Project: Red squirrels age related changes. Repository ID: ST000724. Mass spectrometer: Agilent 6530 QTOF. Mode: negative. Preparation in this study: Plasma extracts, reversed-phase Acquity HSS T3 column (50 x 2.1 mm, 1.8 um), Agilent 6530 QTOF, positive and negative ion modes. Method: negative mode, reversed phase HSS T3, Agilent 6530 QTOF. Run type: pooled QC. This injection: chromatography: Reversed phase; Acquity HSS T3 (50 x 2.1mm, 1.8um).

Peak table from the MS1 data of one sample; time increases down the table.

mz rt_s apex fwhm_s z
315.197 1168 3.8e3 6 1
175.021 1168 1.6e3 24 -
333.207 1169 4.6e3 5 1
409.165 1170 1.5e3 6 1
628.311 1170 1.4e3 7 -
375.202 1171 5.3e3 7 -
265.853 1171 1.4e3 11 -
627.373 1172 1.4e3 4 -
630.327 1172 2.3e3 6 1
625.359 1173 2.0e3 6 -
556.326 1174 5.9e3 5 1
498.289 1174 1.5e3 13 -
313.238 1175 1.8e3 5 -
335.223 1175 4.7e3 5 1
637.361 1176 2.2e3 5 1
637.357 1176 2.0e3 6 1
297.206 1176 1.4e3 4 1
219.847 1176 1.4e3 16 -
233.861 1176 1.4e3 36 -
215.165 1177 5.8e3 5 1
180.973 1177 2.9e3 155 -
301.201 1177 1.6e3 5 -
406.193 1177 1.3e3 7 2
509.275 1178 1.6e3 8 1
415.197 1180 1.2e3 3 -
657.316 1182 1.5e3 5 -
657.310 1182 1.6e3 8 -
224.062 1183 1.5e3 58 -
379.210 1183 1.2e3 5 -
178.976 1184 1.4e3 44 -
359.208 1184 2.5e3 6 -
604.327 1185 3.3e3 5 1
317.213 1185 1.9e3 5 1
376.206 1186 2.1e3 7 1
243.196 1187 5.0e3 5 1
523.327 1187 2.3e3 5 1
242.946 1187 1.8e3 11 -
637.358 1187 1.7e3 7 -
479.191 1188 2.7e3 5 1
175.022 1188 2.3e3 16 -
497.277 1190 1.9e3 7 1
233.154 1191 4.9e3 4 1
313.238 1191 2.3e3 12 1
237.149 1192 5.3e3 4 1
395.208 1192 4.4e3 7 1
604.329 1192 3.2e3 5 1
371.208 1192 2.6e3 5 -
351.088 1193 5.7e3 5 1
639.375 1194 2.2e3 6 1
242.948 1194 1.6e3 7 -
281.176 1195 1.6e3 7 -
527.288 1195 1.3e3 4 -
267.197 1197 1.3e3 3 -
183.139 1197 1.2e3 4 -
277.180 1198 7.5e3 4 1
621.364 1198 5.0e3 5 1
345.169 1198 1.3e3 7 -
359.208 1199 2.4e3 5 1
229.180 1199 1.3e3 4 -
415.195 1201 5.9e3 5 1
405.168 1201 2.3e3 5 1
542.333 1201 1.9e3 6 1
383.187 1201 1.4e3 4 1
624.261 1201 1.4e3 6 -
827.554 1201 7.5e3 3 1
611.291 1201 1.9e3 6 1
640.180 1201 1.5e3 6 -
642.176 1201 1.4e3 5 1
614.233 1201 1.3e3 5 -
651.483 1202 1.9e3 4 1
604.203 1202 3.2e3 6 1
300.066 1202 1.3e3 6 -
241.181 1203 1.4e3 10 -
483.242 1203 2.6e3 9 -
237.149 1207 3.4e3 5 1
269.839 1207 1.4e3 16 -
110.977 1207 1.8e3 84 -
257.820 1207 1.6e3 11 -
233.861 1208 1.7e3 17 -
371.205 1208 1.2e3 6 -
309.207 1208 2.1e3 5 -
281.864 1208 1.2e3 14 -
430.318 1209 2.7e3 4 1
215.870 1209 1.8e3 16 -
597.291 1209 1.3e3 5 -
255.823 1209 1.7e3 17 -
132.868 1210 1.5e3 83 -
242.946 1210 1.9e3 17 -
190.928 1210 1.3e3 42 -
119.908 1211 1.9e3 19 -
437.220 1211 1.9e3 5 -
501.295 1212 1.6e3 7 -
257.177 1212 1.8e3 4 1
129.936 1213 1.6e3 77 -
145.928 1213 1.3e3 20 -
265.853 1213 1.3e3 17 -
556.250 1213 1.3e3 12 -
219.847 1213 1.4e3 16 -
277.145 1214 6.0e3 4 1
566.277 1214 4.5e3 11 -
146.934 1214 1.3e3 48 -
391.285 1214 3.8e3 5 1
567.289 1214 1.6e3 12 -
269.177 1215 1.4e3 6 -
279.867 1216 1.3e3 15 -
471.259 1217 3.4e3 5 1
243.196 1218 2.3e3 4 -
379.246 1219 1.4e3 5 -
267.196 1219 1.6e3 8 -
215.165 1220 2.2e3 5 -
401.234 1220 1.9e3 4 -
175.021 1220 1.4e3 14 -
413.218 1221 7.4e3 7 1
242.945 1221 1.8e3 16 -
637.359 1221 1.5e3 6 1
679.369 1221 1.4e3 9 1
283.190 1221 1.9e3 5 -
497.275 1222 4.3e3 7 -
454.292 1223 1.5e3 6 1
349.215 1223 4.1e3 4 -
397.223 1223 3.3e3 5 1
447.260 1223 3.1e3 5 1
381.226 1223 2.4e3 5 -
351.210 1224 2.0e3 4 -
350.214 1224 1.3e3 6 -
453.211 1225 7.2e3 5 1
771.450 1225 3.1e3 4 1
421.201 1225 2.9e3 5 -
449.215 1225 1.9e3 5 1
485.149 1225 1.9e3 5 -
443.184 1225 2.9e3 5 1
481.280 1225 2.2e3 7 1
521.199 1225 2.0e3 5 -
678.369 1225 1.9e3 7 -
271.191 1226 5.1e3 4 1
609.364 1226 1.4e3 14 -
257.131 1227 1.6e3 5 -
239.165 1228 4.0e3 5 -
248.961 1229 1.7e3 42 -
475.306 1230 5.1e3 5 1
809.433 1230 2.3e3 6 1
497.148 1231 1.6e3 5 1
455.183 1232 3.3e3 5 1
433.200 1232 2.7e3 5 1
279.196 1232 2.1e3 6 -
795.451 1232 2.0e3 4 1
533.201 1232 2.0e3 4 -
596.286 1232 1.9e3 6 1
205.841 1233 2.0e3 7 -
255.822 1233 1.3e3 9 -
311.223 1233 3.6e3 6 1
163.897 1233 1.9e3 11 -
311.221 1234 4.0e3 6 1
485.259 1234 2.3e3 13 1
178.975 1235 1.7e3 17 -
453.285 1235 4.1e3 5 -
667.407 1235 3.2e3 5 1
475.274 1235 2.0e3 4 1
443.256 1236 2.7e3 5 -
623.380 1236 3.5e3 5 1
651.375 1237 2.7e3 5 1
389.219 1237 5.8e3 6 1
317.211 1237 2.9e3 6 1
431.338 1237 2.0e3 4 1
243.197 1239 1.4e3 5 -
426.136 1239 4.7e3 5 1
335.223 1240 5.9e3 5 1
391.286 1242 7.1e3 5 1
242.946 1242 2.0e3 17 -
392.287 1242 2.1e3 5 -
389.224 1243 2.3e3 3 -
293.210 1243 2.0e3 4 -
173.926 1243 2.0e3 19 -
205.840 1245 1.8e3 14 -
255.824 1245 1.3e3 9 -
543.167 1245 3.4e3 5 1
207.837 1245 1.6e3 13 -
145.927 1246 1.3e3 30 -
119.908 1247 1.5e3 12 -
315.198 1248 2.5e3 5 -
441.211 1248 2.1e3 5 1
444.333 1249 4.4e3 5 1
136.892 1249 1.7e3 68 -
293.211 1249 1.4e3 5 -
257.212 1250 2.3e3 6 1
136.890 1250 1.6e3 6 -
253.181 1250 3.0e3 4 -
493.281 1251 1.3e3 11 -
134.893 1252 3.3e3 138 -
269.212 1252 1.9e3 11 -
383.239 1252 1.6e3 4 -
365.235 1253 2.0e3 6 1
429.211 1253 1.9e3 6 -
351.228 1253 1.5e3 4 1
365.231 1254 2.3e3 5 1
175.022 1254 1.9e3 15 -
493.280 1256 4.0e3 7 1
385.205 1257 1.4e3 4 -
242.944 1258 2.1e3 15 -
481.273 1258 1.5e3 5 1
